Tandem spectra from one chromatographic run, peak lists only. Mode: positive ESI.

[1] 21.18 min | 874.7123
mzs = [368.300,367.298,438.359,858.674,859.693,439.371,369.309,386.314,443.314,455.377,365.318,350.289,366.322,385.311,349.284,384.343,440.364,860.695,403.316,456.307,404.313,421.321,147.118,383.319,351.313,391.333,457.254,441.285,459.346,458.332,841.675,437.440,840.667,405.306,444.354,123.054];
intensities = [100,91,66,55,54,51,42,41,41,39,38,37,34,34,34,33,32,29,29,26,25,25,21,21,17,17,17,16,16,15,15,13,13,12,12,11];

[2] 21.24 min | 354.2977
mzs = [271.099,307.220,310.334,286.125,123.115,283.108,115.089,305.221,337.244,147.090,294.020,96.047,127.113,276.185,338.006,342.109,352.091,125.054,146.109,257.104,344.965,133.118,93.061,275.176,300.235,151.069,270.094,299.150,317.258,105.065,321.225,304.084,121.101,310.210,319.245,112.863];
intensities = [100,93,73,69,67,66,62,59,59,58,58,56,55,55,55,55,55,53,53,53,53,51,48,48,48,47,47,47,47,44,44,38,37,37,37,36];

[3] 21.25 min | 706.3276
mzs = [327.139,345.153,413.171,499.229,706.337,409.210,394.292,319.227,486.179,686.355,431.186,637.344,315.207,414.320,704.478,472.217,270.118,692.376,385.300,105.067,386.234,271.104,414.203,410.228,517.675,278.088,107.083,691.429,365.313,333.248,690.298,703.410,573.200,103.072,133.080,648.496];
intensities = [100,47,46,32,29,25,25,25,25,25,24,22,22,22,21,21,20,19,19,19,19,18,18,18,18,17,17,17,16,16,16,16,15,15,15,15];

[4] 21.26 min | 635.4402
mzs = [635.446,603.413,585.400,339.255,604.409,586.411,98.089,396.330,632.340,133.095,301.144,341.200,587.406,633.393,288.084,573.407,601.397,617.349,473.276,350.119,338.172,632.539,178.096,319.162,270.096,591.529,289.093,307.111,618.393,120.972,136.066,615.574,275.175,310.229,345.285,355.169];
intensities = [100,99,58,55,48,38,33,25,20,19,18,18,17,17,16,15,15,14,13,12,12,12,11,11,11,11,11,11,11,11,11,11,10,10,10,10];

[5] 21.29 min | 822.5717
mzs = [822.574,508.252,805.567,807.555,507.259,324.098,289.018,351.121,454.293,491.181,453.357,790.449,459.305,461.219,588.085,807.379,364.286,381.301,433.315,487.292,95.088,382.307,452.385,478.197,531.223,128.053,399.328,565.288,695.265,339.262,389.185,528.121,673.480,127.042,319.177,349.210];
intensities = [100,35,30,29,25,23,22,20,20,20,20,20,19,19,19,19,18,18,18,18,17,17,17,17,17,17,17,17,17,16,16,16,16,16,16,16];

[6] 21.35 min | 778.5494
mzs = [778.543,403.282,762.529,761.508,457.329,402.274,475.273,696.226,397.241,344.314,345.312,326.098,450.214,457.824,389.195,409.303,440.106,661.238,246.143,767.301,212.766,101.061,359.283,492.267,264.062,400.184,418.207,631.348,133.088,247.127,593.354,665.273,609.248,279.213,423.333,446.250];
intensities = [100,14,12,12,10,9,8,6,6,5,5,5,5,5,5,5,5,5,5,5,5,5,5,5,5,5,5,5,5,5,5,5,4,4,4,4];

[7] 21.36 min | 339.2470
mzs = [339.244,303.238,105.070,110.056,324.317,131.083,278.157,296.282,304.229,95.088,320.116,107.068,146.056,264.107,108.083,277.077,283.155,295.005,97.099,149.013,337.236,309.173,96.082,109.096,275.070,305.159,322.110,280.198,127.897,294.114,322.259,167.079,265.086,282.279,337.125,321.014];
intensities = [100,44,36,23,22,20,20,18,17,17,17,16,16,16,15,15,14,14,14,14,14,13,13,13,13,13,13,13,12,12,12,11,11,11,11,10];

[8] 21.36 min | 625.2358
mzs = [625.243,365.165,335.129,623.326,366.161,622.445,311.207,307.238,317.282,263.115,445.346,413.228,473.753,291.115,486.174,588.433,319.243,355.091,606.401,593.429,137.132,454.365,275.231,316.119,414.159,123.083,305.129,504.323,301.111,571.366,608.320,99.043,103.063,268.269,394.154,476.273];
intensities = [100,65,58,38,24,23,21,20,20,18,18,18,16,16,16,16,16,15,15,15,15,14,14,13,13,13,13,13,13,13,13,13,13,13,13,13];

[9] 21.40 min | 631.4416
mzs = [315.189,628.379,341.195,461.254,518.350,339.234,130.033,343.213,333.233,311.283,629.341,629.497,316.119,585.439,394.295,628.535,311.159,313.215,483.320,629.648,599.362,495.340,592.382,299.239,397.240,542.872,302.149,135.105,365.150,110.074,352.159,580.333,120.056,353.215,433.372,441.285];
intensities = [100,70,49,49,48,46,45,42,40,38,36,36,35,34,33,33,32,32,31,30,29,27,27,26,26,26,25,24,24,23,23,23,22,22,22,22];

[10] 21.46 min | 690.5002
mzs = [690.499,315.191,673.471,674.464,395.221,399.205,401.261,270.038,441.288,293.210,353.213,442.303,397.251,503.317,324.090,309.183,607.379,133.092,300.088,454.774,688.511,547.331,285.134,317.237,275.199,298.115,130.057,294.193,302.104,391.207,479.270,347.135,614.476,413.775,501.246,358.311];
intensities = [100,49,36,15,10,9,8,7,6,5,5,5,5,4,4,3,3,3,3,3,3,3,3,3,3,3,3,3,3,3,3,3,3,3,3,3];

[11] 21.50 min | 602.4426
mzs = [602.442,585.422,600.314,459.287,101.057,586.436,307.120,275.191,397.248,315.196,551.331,353.224,270.033,549.310,263.183,309.163,460.268,133.016,456.289,512.257,135.053,105.069,213.216,374.228,506.165,547.390,95.044,397.128,568.373,91.047,361.292,553.421,106.076,261.208,413.294,103.059];
intensities = [100,51,24,22,14,13,13,12,12,12,10,9,9,9,8,8,8,8,8,8,7,7,7,7,7,7,6,6,6,6,6,6,6,6,6,6];

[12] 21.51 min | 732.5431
mzs = [732.542,441.292,575.504,716.511,715.526,315.199,117.094,349.252,291.218,717.493,440.125,443.275,442.304,307.246,576.510,437.268,355.182,275.221,115.072,460.140,730.338,284.181,317.231,425.290,438.300,439.118,391.186,407.301,730.466,351.140,276.194,342.163,591.525,416.082,350.247,353.179];
intensities = [100,39,29,22,19,14,12,12,10,10,10,9,8,8,7,7,5,5,4,4,4,4,4,4,4,4,4,4,4,4,4,4,4,3,3,3];

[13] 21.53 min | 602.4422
mzs = [602.450,585.425,586.423,309.192,315.193,107.086,587.418,459.281,301.155,353.214,415.242,133.080,600.319,357.140,310.189,397.245,566.392,589.356,263.121,474.322,302.103,441.255,327.194,410.308,303.277,349.176,456.332,548.300,366.999,374.093,588.427,341.240,347.300,600.496,386.237,571.094];
intensities = [100,70,38,16,14,11,8,8,8,8,8,7,7,6,6,6,5,5,5,5,5,5,5,5,5,4,4,4,4,4,4,4,4,4,4,4];

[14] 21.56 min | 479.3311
mzs = [371.257,353.243,372.259,434.164,335.241,411.322,477.292,354.253,95.082,283.195,121.093,107.076,327.320,373.256];
intensities = [100,43,27,11,11,8,8,8,7,6,5,5,5,5];

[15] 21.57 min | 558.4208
mzs = [541.387,558.417,415.251,542.386,371.219,424.274,335.148,105.067,521.329,386.270,556.425,381.160,409.320,359.128,518.257,268.152,262.090,101.058,306.134,135.136,238.135,319.220,555.471,117.028,285.105,538.100,226.123,387.092,465.300,522.314,153.096,336.152,396.976,543.369,372.214,109.131];
intensities = [100,92,34,30,17,15,14,12,11,10,10,10,10,9,9,9,8,8,8,8,8,8,7,7,7,7,7,7,7,7,7,7,7,7,7,7];

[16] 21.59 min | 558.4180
mzs = [541.396,558.415,542.393,415.263,335.139,133.085,327.199,416.264,105.068,381.154,556.353,421.341,497.364,277.232,556.161,337.173,555.341,520.346,283.271,453.339,538.359,117.094,309.194,523.244,411.243,108.052,119.088,424.270,539.384,120.073,284.163,365.276,436.319,547.319,99.041,114.050];
intensities = [100,93,37,33,23,13,11,9,9,9,9,8,7,7,7,7,7,7,6,6,6,6,6,6,6,6,6,5,5,5,5,5,5,5,5,5];

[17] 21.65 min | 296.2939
mzs = [296.295,277.215,107.082,123.070,96.958,91.059,109.116,212.074,95.085,97.058,119.956,106.098,124.091,140.054,105.065,279.218,128.057,260.202,281.200,122.099,252.252,277.072,280.241,294.214,168.156,264.882,276.830,278.207,284.091];
intensities = [100,30,18,10,10,9,9,9,9,9,9,8,8,8,6,6,6,6,6,5,5,5,4,3,2,2,2,2,2];

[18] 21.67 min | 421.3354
mzs = [363.334,318.270,364.337,353.243,104.047,105.065,107.083,358.251,365.298,339.239,384.146,387.247,275.128,369.277,419.347,106.067,375.077,383.236,244.218,324.254,121.109,119.090,135.100,303.134,419.454,297.175,405.256,130.039,319.272,334.263,351.181,276.056,341.132,357.171,287.074,281.185];
intensities = [100,69,32,31,28,27,25,25,24,21,21,20,19,19,19,18,18,18,18,17,17,16,16,16,16,16,16,16,15,15,15,15,15,15,15,14];

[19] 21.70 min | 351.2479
mzs = [351.249,335.279,317.229,282.101,323.124,105.029,310.029,333.289,306.208,335.004,259.134,121.096,304.078,263.127,319.182,349.298,215.147,305.142,328.114,100.070,280.118,299.257,322.185,236.062,254.158,271.118,329.075,309.051,268.086,333.746,267.065,264.005,349.177,315.260,257.218,269.177];
intensities = [100,53,9,8,8,7,7,7,7,6,6,6,6,6,6,6,6,6,5,5,5,5,5,5,5,5,5,4,4,4,4,4,4,3,3,3];

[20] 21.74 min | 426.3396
mzs = [409.312,283.168,355.273,91.056,408.276,289.127,365.289,114.103,410.306,389.279,117.066,324.328,327.203,51.921,129.069,371.234,422.378,119.053,107.076,369.091,424.302,339.256,372.250,374.300,408.054,267.056,300.099,125.018,325.276,357.303,395.170,177.102,127.072,380.155,187.119,324.144];
intensities = [100,38,30,24,22,19,18,17,16,16,16,16,16,15,15,15,15,15,15,15,15,14,14,14,14,13,13,13,13,13,13,12,12,12,12,12];

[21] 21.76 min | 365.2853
mzs = [275.068,331.253,105.040,347.231,276.070,348.179,109.081,108.085,141.040,130.062,132.031,103.062,287.092,363.061,95.081,363.206,106.038,128.061,279.006,131.085,258.051,274.023,116.047,265.114,286.039,315.210,91.050,291.239,322.220,346.186,350.335,356.801,305.990,345.144,317.104,279.116];
intensities = [100,90,89,67,59,52,41,38,33,32,30,30,30,28,27,27,26,26,26,26,26,26,25,24,24,24,23,23,23,23,23,23,22,22,22,21];

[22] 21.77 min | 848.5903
mzs = [629.350,458.325,358.370,412.361,440.335,660.211,481.372,308.968,364.213,523.194,319.224,500.419,351.245,441.207,528.406,552.228,599.376,630.215,339.121,541.342,546.170,786.438,799.349,479.112,127.074,395.259,408.276,439.337,520.143,375.274,469.333,285.136,335.241,357.419,373.270,408.155];
intensities = [100,93,80,78,74,70,69,66,65,65,61,58,57,57,57,57,57,57,54,54,54,54,53,51,50,50,50,50,50,49,49,47,47,47,47,47];

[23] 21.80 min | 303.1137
mzs = [303.114,140.050,167.062,185.071,95.083,301.135,113.044,141.119,133.097,141.064,115.057,287.204,267.201,214.078,103.049,108.057,109.093,107.079,158.062,120.078,168.066,262.057,268.101,188.090,260.109,288.147];
intensities = [100,36,17,5,4,4,4,3,3,3,3,3,2,2,2,2,2,2,2,2,2,2,2,2,2,2];

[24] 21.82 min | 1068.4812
mzs = [1068.491,591.312,155.071,625.237,797.304,603.251,639.354,517.243,595.302,431.184,367.115,729.306,589.326,987.401,454.152,557.223,1049.494,539.192,596.269,443.319,593.385,453.148,501.330,550.248,1066.673,1051.454,592.230,687.365,632.421,643.247,598.224,535.358,411.289,433.348,544.196,560.266];
intensities = [100,24,24,16,14,13,12,12,12,11,11,11,10,9,9,9,9,9,9,9,8,8,8,8,8,8,8,8,7,7,7,7,6,6,6,6];

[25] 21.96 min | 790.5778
mzs = [479.335,480.342,371.257,353.250,372.256,443.313,481.338,444.313,317.210,496.350,335.240,461.323,295.223,497.356,277.216,354.249,312.239,336.242,373.266,498.375,316.108,445.333,311.206,389.260];
intensities = [100,38,36,34,21,15,14,13,13,12,11,11,10,8,6,6,5,5,5,5,5,5,4,4];

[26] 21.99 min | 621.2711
mzs = [621.269,335.132,320.112,365.146,317.215,318.210,336.153,287.135,445.141,307.256,95.087,301.127,485.136,619.357,351.143,389.093,148.075,275.152,603.265,604.262,147.056,321.121,273.095,602.294,293.128,342.106,288.134,343.212,118.065,278.203,304.134,413.263,328.092,415.259,328.237,333.157];
intensities = [100,46,17,16,15,10,10,8,6,5,5,5,5,5,5,4,4,4,4,4,4,4,4,4,3,3,3,3,3,3,3,3,3,3,3,3];

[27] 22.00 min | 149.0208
mzs = [121.025,94.046,72.769,120.151];
intensities = [100,22,7,6];

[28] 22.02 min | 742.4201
mzs = [401.286,402.300,383.273,496.329,371.261,740.501,445.256,317.219,563.359,518.334,95.082,498.354,365.259,497.328,387.247,406.286,352.156,457.316,443.266,462.266,384.293,373.323,739.524,477.209,128.038,383.147,115.081,109.096,546.411,274.253,459.336,157.101,277.124,278.152,511.266,717.457];
intensities = [100,36,30,24,12,11,10,10,9,8,8,8,7,7,7,7,6,6,6,6,6,6,6,5,5,5,5,5,5,5,4,4,4,4,4,4];

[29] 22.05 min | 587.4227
mzs = [103.055,585.282,267.276,335.124,555.352,317.211,397.343,453.282,371.129,265.253,495.322,268.266,249.142,307.194,130.057,331.239,428.764,353.233,374.193,104.106,118.082,585.523,382.304,506.529,364.182,421.209,426.349,265.169,411.172,483.687,485.419,95.086,371.309,415.242,87.061,108.103];
intensities = [100,97,88,87,76,67,66,63,61,60,54,53,50,50,50,50,47,46,45,43,43,43,42,42,41,41,41,40,40,40,40,39,39,39,38,38];

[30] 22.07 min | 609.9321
mzs = [317.205,415.259,388.263,371.229,316.107,313.245,267.262,607.375,399.197,608.287,472.193,473.298,591.364,355.262,107.086,366.282,309.174,504.156,520.321,414.164,547.322,388.058,430.271,270.749,450.272,469.293,284.156,363.215,279.192,364.137,447.208,468.290,521.866,461.194,105.085,119.084];
intensities = [100,98,86,81,78,75,74,73,70,68,64,64,62,60,53,52,51,51,46,45,45,44,44,43,42,42,42,42,41,40,40,40,40,39,39,39];

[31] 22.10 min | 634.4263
mzs = [311.204,616.403,107.071,375.253,381.275,632.396,133.088,536.313,389.274,331.114,415.247,600.361,497.357,621.255,599.384,601.436,95.042,505.359,417.159,509.295,610.406,330.068,621.405,328.223,480.209,291.684,371.222,398.093,506.147,563.404,343.192,356.244,388.226,416.012,377.168,441.298];
intensities = [100,97,76,71,71,69,68,68,67,66,66,66,63,63,62,62,59,59,56,54,51,50,50,49,49,48,48,48,48,48,47,47,47,47,46,46];

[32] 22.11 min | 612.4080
mzs = [571.431,415.248,432.282,105.066,381.321,256.149,606.376,343.202,103.072,365.194,371.220,610.366,435.196,113.048,133.081,599.364,265.170,564.359,328.273,459.430,397.270,547.325,593.457,608.360,497.175,538.253,442.145,302.124,317.250,324.152,341.221,375.267,450.336,286.191,343.051,358.197];
intensities = [100,99,58,52,52,52,52,51,50,48,46,45,44,43,43,43,41,41,40,39,38,37,37,37,36,36,35,35,35,34,34,34,34,34,34,34];

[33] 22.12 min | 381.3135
mzs = [336.294,91.047,379.300,105.069,364.273,363.297,364.369,335.113,320.236,132.099,186.201,348.115,116.053,362.301,345.197,269.198,329.256,337.186,95.078,366.207,305.249,341.241,173.137,258.149,304.027,144.039,267.170,342.134,347.250,107.090,282.167,364.091,161.129,298.187,326.249,251.185];
intensities = [100,69,66,49,42,41,35,34,34,32,32,32,31,31,30,29,28,28,27,26,25,25,25,25,25,24,24,24,24,23,23,23,23,23,23,21];

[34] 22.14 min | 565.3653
mzs = [384.273,356.277,102.049,385.271,563.406,562.407,109.098,565.357,267.265,293.109,367.273,270.157,273.265,357.324,371.312,548.333,529.333,428.107,483.372,550.207,388.247,511.389,119.037,288.139,431.139,298.368,339.245,383.272,84.037,279.207,317.224,367.161,286.033,496.176,532.320,268.254];
intensities = [100,62,33,26,21,16,13,13,13,13,9,9,9,8,8,8,8,7,7,7,7,7,7,7,7,6,6,6,6,6,6,6,6,6,6,5];

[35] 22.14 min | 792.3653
mzs = [327.143,432.186,431.207,792.363,517.224,353.223,345.151,389.186,410.239,418.196,757.372,620.508,346.158,349.119,435.305,273.125,481.063,294.066,311.227,379.235,450.303,534.286,535.397,107.093,313.229,99.089,483.261,671.279,759.647,369.090,155.065,424.230,476.192,514.359,584.241,360.259];
intensities = [100,66,62,56,49,41,35,32,32,32,30,29,29,27,26,26,26,25,24,24,24,24,24,23,23,22,22,22,22,22,21,21,21,21,21,21];

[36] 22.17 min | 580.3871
mzs = [580.393,522.391,578.421,503.278,578.308,577.367,546.334,105.065,503.067,531.399,562.333,251.099,276.123,425.242,453.288,146.058,384.323,256.188,117.074,289.179,383.314,397.113,565.472,577.115,329.188,279.173,545.198,101.062,301.108,357.243,374.113,381.325,382.330,411.207,432.279,447.225];
intensities = [100,9,8,8,8,7,6,6,6,6,6,6,6,6,5,5,5,5,5,5,5,5,5,5,5,5,5,5,5,5,5,5,5,5,5,5];

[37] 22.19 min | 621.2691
mzs = [621.272,365.147,619.347,335.141,603.259,366.151,350.124,411.159,320.120,336.134,604.282,121.059,321.116,319.101,307.147,381.141,287.141,382.160,351.119,117.050,349.126,373.129,338.138,337.139,412.168,353.103];
intensities = [100,52,35,29,16,15,9,9,7,6,4,4,4,4,3,3,3,3,3,3,3,2,2,2,2,2];

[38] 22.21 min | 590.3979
mzs = [371.226,335.140,415.257,503.316,587.349,588.352,393.213,397.227,336.138,133.085,556.388,300.204,461.118,327.191,287.219,476.319,263.198,471.320,112.036,421.241,286.098,323.246,283.179,353.224,345.334,349.191,479.317,545.341,512.389,199.123,501.307,273.127,334.133,383.119,464.193,138.074];
intensities = [100,98,82,79,76,71,68,66,65,63,60,57,50,49,45,45,44,44,43,40,40,40,39,39,38,38,38,38,37,37,37,36,36,36,36,35];

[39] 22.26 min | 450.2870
mzs = [326.268,327.267,109.096,381.315,397.321,308.260,448.318,105.065,95.085];
intensities = [100,20,12,11,11,7,6,5,5];

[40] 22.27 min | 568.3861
mzs = [283.173,344.235,273.219,371.237,566.333,327.207,133.082,568.391,323.087,121.073,566.438,102.051,388.266,476.319,515.360,565.496,415.258,302.236,345.258,343.212,366.255,386.249,287.179,376.167,548.310,103.066,319.215,91.053,122.063,309.194,403.119,553.403,120.084,277.070,393.215,424.324];
intensities = [100,67,61,56,55,54,51,50,45,45,43,38,36,34,34,34,33,31,30,30,30,29,28,28,28,27,27,26,26,26,26,26,25,25,25,25];

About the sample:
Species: Bacteria (unidentified marine isolate)
MS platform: micrOTOF-Q II
Extract: ethyl acetate
Method: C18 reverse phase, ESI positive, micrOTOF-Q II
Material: bacterial culture extract
Insecticidal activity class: C
Medium: A1 liquid medium
Project: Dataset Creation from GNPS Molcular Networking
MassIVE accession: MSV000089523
